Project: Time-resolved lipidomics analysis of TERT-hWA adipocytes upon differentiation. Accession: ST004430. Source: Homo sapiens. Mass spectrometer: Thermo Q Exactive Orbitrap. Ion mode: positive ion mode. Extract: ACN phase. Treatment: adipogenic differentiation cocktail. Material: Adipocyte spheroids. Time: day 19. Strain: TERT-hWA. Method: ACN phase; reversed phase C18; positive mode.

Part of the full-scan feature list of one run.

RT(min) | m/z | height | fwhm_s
27.97 | 260.1498 | 1.1e5 | 868
27.97 | 293.1963 | 1.1e5 | 730
27.97 | 418.2441 | 5.2e4 | 56
27.97 | 341.2673 | 4.9e4 | 13
28.01 | 261.2429 | 1.3e5 | 692
28.01 | 479.3937 | 1.1e5 | 416
28.01 | 353.2305 | 4.8e4 | 82
28.06 | 425.9071 | 7.1e4 | 355
28.06 | 476.4193 | 6.5e4 | 103
28.06 | 281.2110 | 4.8e4 | 32
28.10 | 332.8973 | 7.3e4 | 249
28.10 | 252.0508 | 6.8e4 | 244
28.10 | 305.1724 | 5.4e4 | 32
28.10 | 323.1822 | 4.8e4 | 58
28.10 | 284.2223 | 4.8e4 | 29
28.14 | 492.4421 | 1.7e5 | 363
28.14 | 422.2905 | 1.0e5 | 676
28.14 | 299.2585 | 8.8e4 | 780
28.14 | 388.8596 | 8.2e4 | 212
28.14 | 448.3511 | 7.0e4 | 355
28.14 | 279.1943 | 5.8e4 | 185
28.19 | 475.4156 | 1.9e5 | 427
28.19 | 495.8347 | 5.9e4 | 95
28.23 | 257.1904 | 1.4e5 | 602
28.23 | 316.1755 | 9.2e4 | 666
28.23 | 336.2384 | 5.5e4 | 93
28.23 | 256.1625 | 5.2e4 | 16
28.28 | 366.2644 | 1.2e5 | 621
28.28 | 346.0321 | 5.5e4 | 69
28.28 | 290.2775 | 5.3e4 | 74
28.28 | 305.2455 | 5.1e4 | 42
28.32 | 269.2480 | 1.9e5 | 919
28.32 | 305.2525 | 1.3e5 | 467
28.32 | 291.8718 | 7.0e4 | 135
28.32 | 272.2589 | 6.2e4 | 58
28.32 | 585.4764 | 5.1e4 | 61
28.32 | 344.2070 | 5.0e4 | 42
28.32 | 322.2229 | 4.8e4 | 21
28.36 | 403.2333 | 1.8e5 | 775
28.36 | 400.8849 | 5.8e4 | 257
28.36 | 278.1602 | 5.8e4 | 21
28.36 | 280.1757 | 5.4e4 | 29
28.36 | 330.1912 | 5.3e4 | 45
28.41 | 270.2796 | 1.1e5 | 926
28.41 | 416.3743 | 6.4e4 | 257
28.41 | 365.1939 | 5.8e4 | 13
28.41 | 297.2059 | 5.4e4 | 119
28.41 | 285.2062 | 5.3e4 | 48
28.41 | 329.2110 | 4.5e4 | 24
28.41 | 279.1435 | 4.4e4 | 27
28.45 | 399.2004 | 7.8e4 | 679
28.45 | 371.1016 | 6.1e4 | 156
28.50 | 303.2898 | 9.3e4 | 600
28.50 | 290.9526 | 6.3e4 | 77
28.50 | 389.1125 | 5.4e4 | 98
28.50 | 257.2115 | 5.3e4 | 40
28.54 | 380.2801 | 1.3e5 | 586
28.54 | 688.5218 | 6.0e4 | 24
28.54 | 268.1994 | 5.8e4 | 74
28.54 | 402.3583 | 5.8e4 | 114
28.59 | 288.2173 | 7.4e4 | 512
28.59 | 310.2008 | 7.1e4 | 27
28.59 | 269.0748 | 5.4e4 | 50
28.59 | 560.4236 | 5.3e4 | 32
28.59 | 284.3316 | 5.2e4 | 61
28.63 | 285.9650 | 1.2e5 | 384
28.63 | 381.1891 | 9.4e4 | 764
28.63 | 276.1447 | 7.3e4 | 283
28.63 | 330.2642 | 6.8e4 | 32
28.63 | 267.2687 | 6.1e4 | 95
28.63 | 367.2103 | 6.1e4 | 45
28.63 | 325.2926 | 5.6e4 | 77
28.63 | 276.2620 | 5.2e4 | 58
28.63 | 287.1477 | 4.9e4 | 79
28.63 | 538.8007 | 4.6e4 | 11
28.67 | 330.9004 | 1.8e5 | 390
28.67 | 470.2466 | 9.4e4 | 544
28.67 | 462.1473 | 7.7e4 | 169
28.67 | 328.2486 | 5.7e4 | 53
28.72 | 353.1941 | 5.3e4 | 80
28.76 | 411.1729 | 1.2e5 | 608
28.76 | 357.9195 | 8.0e4 | 363
28.76 | 362.2275 | 6.0e4 | 175
28.76 | 305.1721 | 5.9e4 | 85
28.76 | 311.2949 | 5.5e4 | 85
28.76 | 410.9405 | 5.0e4 | 19
28.76 | 299.1851 | 4.6e4 | 29
28.81 | 336.2384 | 5.2e4 | 24
28.81 | 536.8037 | 4.9e4 | 48
28.81 | 408.3328 | 4.4e4 | 19
28.85 | 541.4514 | 8.8e4 | 969
28.85 | 400.8282 | 8.3e4 | 764
28.85 | 498.4008 | 7.0e4 | 313
28.85 | 626.2127 | 6.7e4 | 682
28.85 | 290.1963 | 6.5e4 | 98
28.85 | 628.1937 | 5.6e4 | 13
28.85 | 352.2341 | 5.5e4 | 350
28.85 | 292.1759 | 5.0e4 | 27
28.89 | 314.1964 | 1.4e5 | 780
28.89 | 364.2337 | 8.0e4 | 639
